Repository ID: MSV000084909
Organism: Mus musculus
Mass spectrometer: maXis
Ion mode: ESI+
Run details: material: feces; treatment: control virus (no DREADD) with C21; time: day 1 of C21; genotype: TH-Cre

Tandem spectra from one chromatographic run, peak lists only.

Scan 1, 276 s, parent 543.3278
m/z=184.076 | relInt=5
m/z=429.294 | relInt=4
m/z=525.324 | relInt=4
m/z=543.331 | relInt=100

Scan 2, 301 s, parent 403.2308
m/z=147.119 | relInt=6
m/z=345.225 | relInt=26
m/z=361.902 | relInt=4
m/z=403.232 | relInt=100

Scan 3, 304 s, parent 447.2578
m/z=334.894 | relInt=4
m/z=387.160 | relInt=5
m/z=389.249 | relInt=20
m/z=390.248 | relInt=5
m/z=427.238 | relInt=8
m/z=428.254 | relInt=4
m/z=445.266 | relInt=5
m/z=447.257 | relInt=100

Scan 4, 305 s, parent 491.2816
m/z=175.149 | relInt=2
m/z=184.077 | relInt=2
m/z=189.167 | relInt=2
m/z=255.172 | relInt=2
m/z=433.280 | relInt=19
m/z=434.276 | relInt=4
m/z=491.284 | relInt=100

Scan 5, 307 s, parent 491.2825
m/z=123.083 | relInt=5
m/z=173.132 | relInt=11
m/z=177.167 | relInt=4
m/z=243.137 | relInt=4
m/z=433.277 | relInt=22
m/z=434.281 | relInt=6
m/z=453.295 | relInt=5
m/z=473.344 | relInt=5
m/z=489.273 | relInt=5
m/z=491.282 | relInt=100

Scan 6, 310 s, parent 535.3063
m/z=399.157 | relInt=5
m/z=445.231 | relInt=5
m/z=463.232 | relInt=10
m/z=477.303 | relInt=14
m/z=478.303 | relInt=9
m/z=495.309 | relInt=65
m/z=496.312 | relInt=18
m/z=497.320 | relInt=9
m/z=533.288 | relInt=11
m/z=535.312 | relInt=100

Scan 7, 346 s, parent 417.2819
m/z=91.058 | relInt=1
m/z=107.089 | relInt=1
m/z=117.071 | relInt=1
m/z=119.088 | relInt=19
m/z=120.090 | relInt=2
m/z=135.083 | relInt=4
m/z=164.997 | relInt=1
m/z=204.895 | relInt=1
m/z=391.146 | relInt=1
m/z=417.283 | relInt=100

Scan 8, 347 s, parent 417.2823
m/z=91.058 | relInt=1
m/z=107.089 | relInt=2
m/z=108.091 | relInt=1
m/z=119.088 | relInt=38
m/z=120.091 | relInt=3
m/z=133.070 | relInt=1
m/z=135.083 | relInt=6
m/z=136.084 | relInt=1
m/z=417.284 | relInt=100

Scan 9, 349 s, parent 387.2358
m/z=188.916 | relInt=4
m/z=276.893 | relInt=5
m/z=294.903 | relInt=6
m/z=329.236 | relInt=12
m/z=330.920 | relInt=6
m/z=387.236 | relInt=100

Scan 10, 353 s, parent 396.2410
m/z=391.155 | relInt=28
m/z=396.245 | relInt=100

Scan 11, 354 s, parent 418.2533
m/z=337.114 | relInt=10
m/z=355.126 | relInt=14
m/z=373.135 | relInt=14
m/z=391.148 | relInt=65
m/z=392.147 | relInt=8
m/z=409.160 | relInt=22
m/z=410.163 | relInt=11
m/z=415.251 | relInt=8
m/z=415.755 | relInt=7
m/z=418.254 | relInt=100

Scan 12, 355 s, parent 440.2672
m/z=133.090 | relInt=8
m/z=299.261 | relInt=12
m/z=356.137 | relInt=7
m/z=357.133 | relInt=7
m/z=373.134 | relInt=11
m/z=391.147 | relInt=30
m/z=392.145 | relInt=8
m/z=409.160 | relInt=20
m/z=437.266 | relInt=10
m/z=440.266 | relInt=100

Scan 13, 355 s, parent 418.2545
m/z=89.062 | relInt=7
m/z=131.004 | relInt=8
m/z=337.120 | relInt=13
m/z=355.125 | relInt=35
m/z=373.141 | relInt=32
m/z=391.149 | relInt=100
m/z=392.153 | relInt=17
m/z=409.158 | relInt=71
m/z=410.158 | relInt=13
m/z=418.253 | relInt=59

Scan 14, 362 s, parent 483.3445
m/z=149.097 | relInt=5
m/z=431.246 | relInt=7
m/z=435.250 | relInt=9
m/z=437.265 | relInt=44
m/z=438.272 | relInt=9
m/z=481.279 | relInt=4
m/z=481.324 | relInt=9
m/z=483.345 | relInt=100

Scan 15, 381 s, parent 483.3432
m/z=188.918 | relInt=3
m/z=206.935 | relInt=3
m/z=348.862 | relInt=3
m/z=423.171 | relInt=3
m/z=461.187 | relInt=8
m/z=480.315 | relInt=5
m/z=481.332 | relInt=24
m/z=483.345 | relInt=100

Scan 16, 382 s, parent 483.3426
m/z=136.921 | relInt=6
m/z=351.127 | relInt=6
m/z=357.147 | relInt=5
m/z=370.141 | relInt=6
m/z=405.163 | relInt=10
m/z=407.161 | relInt=5
m/z=443.176 | relInt=6
m/z=461.187 | relInt=20
m/z=481.330 | relInt=45
m/z=483.345 | relInt=100

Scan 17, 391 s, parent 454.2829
m/z=80.056 | relInt=3
m/z=133.087 | relInt=3
m/z=149.134 | relInt=2
m/z=155.015 | relInt=5
m/z=213.168 | relInt=3
m/z=262.125 | relInt=3
m/z=451.270 | relInt=9
m/z=451.780 | relInt=7
m/z=452.276 | relInt=4
m/z=454.284 | relInt=100

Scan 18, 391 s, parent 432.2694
m/z=89.062 | relInt=4
m/z=133.099 | relInt=3
m/z=145.063 | relInt=4
m/z=251.088 | relInt=2
m/z=405.164 | relInt=4
m/z=407.251 | relInt=2
m/z=429.265 | relInt=6
m/z=429.764 | relInt=4
m/z=430.263 | relInt=3
m/z=432.270 | relInt=100

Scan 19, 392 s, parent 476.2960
m/z=133.088 | relInt=3
m/z=251.071 | relInt=2
m/z=405.163 | relInt=3
m/z=473.293 | relInt=10
m/z=473.787 | relInt=7
m/z=474.285 | relInt=2
m/z=476.296 | relInt=100

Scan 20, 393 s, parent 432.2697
m/z=89.063 | relInt=6
m/z=133.089 | relInt=5
m/z=351.134 | relInt=5
m/z=405.159 | relInt=4
m/z=429.266 | relInt=17
m/z=429.760 | relInt=5
m/z=430.268 | relInt=5
m/z=432.271 | relInt=100

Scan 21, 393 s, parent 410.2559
m/z=89.063 | relInt=11
m/z=123.117 | relInt=13
m/z=147.116 | relInt=13
m/z=157.019 | relInt=9
m/z=205.093 | relInt=10
m/z=255.237 | relInt=13
m/z=312.290 | relInt=22
m/z=388.896 | relInt=12
m/z=407.748 | relInt=13
m/z=410.255 | relInt=100

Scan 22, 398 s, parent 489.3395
m/z=365.148 | relInt=20
m/z=371.163 | relInt=13
m/z=383.158 | relInt=22
m/z=401.170 | relInt=27
m/z=402.174 | relInt=10
m/z=419.181 | relInt=76
m/z=420.182 | relInt=9
m/z=437.188 | relInt=47
m/z=438.192 | relInt=8
m/z=489.339 | relInt=100

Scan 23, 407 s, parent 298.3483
m/z=84.962 | relInt=5
m/z=158.192 | relInt=15
m/z=158.934 | relInt=5
m/z=159.195 | relInt=6
m/z=186.225 | relInt=10
m/z=269.914 | relInt=5
m/z=298.349 | relInt=100

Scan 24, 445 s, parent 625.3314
m/z=393.973 | relInt=3
m/z=455.988 | relInt=3
m/z=475.994 | relInt=3
m/z=477.989 | relInt=4
m/z=540.007 | relInt=11
m/z=541.010 | relInt=2
m/z=558.019 | relInt=4
m/z=622.029 | relInt=100
m/z=623.032 | relInt=27
m/z=625.333 | relInt=3

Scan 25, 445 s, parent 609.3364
m/z=289.017 | relInt=5
m/z=298.904 | relInt=6
m/z=567.310 | relInt=6
m/z=607.383 | relInt=18
m/z=609.338 | relInt=100

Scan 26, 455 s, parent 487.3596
m/z=263.053 | relInt=5
m/z=319.114 | relInt=9
m/z=375.175 | relInt=25
m/z=376.180 | relInt=5
m/z=485.329 | relInt=5
m/z=487.361 | relInt=100

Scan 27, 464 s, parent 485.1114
m/z=318.883 | relInt=5
m/z=485.112 | relInt=100

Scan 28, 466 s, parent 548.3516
m/z=276.926 | relInt=5
m/z=545.348 | relInt=5
m/z=548.353 | relInt=100

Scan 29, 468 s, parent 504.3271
m/z=501.315 | relInt=5
m/z=501.813 | relInt=8
m/z=504.326 | relInt=100

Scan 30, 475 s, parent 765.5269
m/z=765.531 | relInt=100
